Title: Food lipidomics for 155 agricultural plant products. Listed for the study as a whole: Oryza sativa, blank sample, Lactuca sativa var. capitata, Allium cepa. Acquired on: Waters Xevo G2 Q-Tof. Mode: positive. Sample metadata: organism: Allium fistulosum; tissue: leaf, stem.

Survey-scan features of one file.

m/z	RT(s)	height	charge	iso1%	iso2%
167.034	664	4.8e2	-	-	-
111.088	664	3.9e2	-	-	-
169.134	664	3.7e2	-	-	-
1040.956	664	3.3e2	-	-	-
873.574	664	3.0e2	-	-	-
714.502	664	5.8e2	1	34	-
338.342	664	4.4e2	-	-	-
940.894	664	3.4e2	-	-	-
872.552	664	4.5e2	-	-	-
171.153	664	4.4e2	-	-	-
772.788	664	3.1e2	-	-	-
190.956	665	9.5e2	-	-	-
673.493	665	5.0e2	-	-	-
798.803	665	3.5e2	-	-	-
1084.784	665	4.9e2	-	-	-
940.909	665	3.5e2	-	-	-
139.125	665	3.8e2	-	-	-
872.566	665	3.2e2	-	-	-
1035.953	666	7.5e2	-	-	-
129.102	666	5.0e2	-	-	-
871.577	666	4.8e2	-	-	-
693.449	666	2.9e2	-	-	-
190.960	666	6.3e2	-	-	-
392.289	666	4.6e2	-	-	-
171.151	667	4.7e2	-	-	-
199.171	667	2.9e2	-	-	-
691.513	667	2.7e2	-	-	-
1083.814	667	3.6e2	-	-	-
772.777	667	4.0e2	-	-	-
758.569	667	3.7e2	-	-	-
894.553	667	4.5e2	-	-	-
997.926	667	3.2e2	-	-	-
167.031	668	3.2e2	-	-	-
392.286	668	7.1e2	-	-	-
871.564	668	4.5e2	-	-	-
1036.951	668	3.6e2	-	-	-
852.843	668	3.9e2	-	-	-
716.516	668	3.7e2	-	-	-
111.093	668	3.0e2	-	-	-
1085.806	669	4.8e2	-	-	-
427.384	669	3.8e2	-	-	-
129.106	669	4.5e2	-	-	-
243.020	669	2.8e2	-	-	-
118.086	669	2.8e2	-	-	-
190.958	669	6.6e2	-	-	-
894.535	669	4.7e2	-	-	-
719.463	669	3.4e2	-	-	-
1086.783	669	2.8e2	-	-	-
147.932	670	1.0e3	-	-	-
690.506	670	5.6e2	-	-	-
131.104	670	3.6e2	-	-	-
207.155	670	2.8e2	-	-	-
279.154	670	4.2e2	-	-	-
149.024	670	1.0e3	-	-	-
139.125	671	3.4e2	-	-	-
279.091	671	2.6e2	-	-	-
872.563	671	4.5e2	-	-	-
241.206	671	2.9e2	-	-	-
892.539	671	2.6e2	-	-	-
712.489	671	4.0e2	-	-	-
130.052	671	2.6e2	-	-	-
954.902	672	6.8e2	1	93	-
279.159	672	3.9e2	-	-	-
982.913	672	2.8e2	-	-	-
1007.902	672	3.1e2	-	-	-
190.958	672	7.3e2	-	-	-
536.437	672	5.1e2	-	-	-
199.168	672	3.4e2	-	-	-
338.342	672	6.2e2	-	-	-
688.493	672	5.0e2	-	-	-
169.134	672	4.4e2	-	-	-
199.175	672	3.3e2	-	-	-
1084.971	673	5.2e2	-	-	-
170.131	674	1.1e3	-	-	-
871.576	674	7.7e2	1	82	32
118.091	674	2.9e2	-	-	-
167.033	674	5.0e2	-	-	-
392.282	674	4.9e2	-	-	-
279.161	674	3.2e2	-	-	-
1086.020	674	4.1e2	-	-	-
894.887	675	6.7e2	-	-	-
714.496	675	3.7e2	-	-	-
1085.014	675	3.6e2	-	-	-
716.532	675	2.9e2	-	-	-
716.515	675	2.7e2	-	-	-
188.959	675	8.0e2	-	-	-
338.341	675	3.8e2	-	-	-
1048.937	675	2.8e2	-	-	-
893.887	676	1.3e3	-	-	-
1047.986	676	5.3e2	-	-	-
171.143	676	3.8e2	-	-	-
954.911	676	4.7e2	-	-	-
207.158	676	5.9e2	-	-	-
894.529	676	3.9e2	-	-	-
1007.905	676	3.5e2	-	-	-
871.590	676	3.6e2	-	-	-
918.915	677	3.0e2	-	-	-
190.959	677	9.6e2	-	-	-
167.034	677	4.4e2	-	-	-
933.898	677	4.4e2	-	-	-
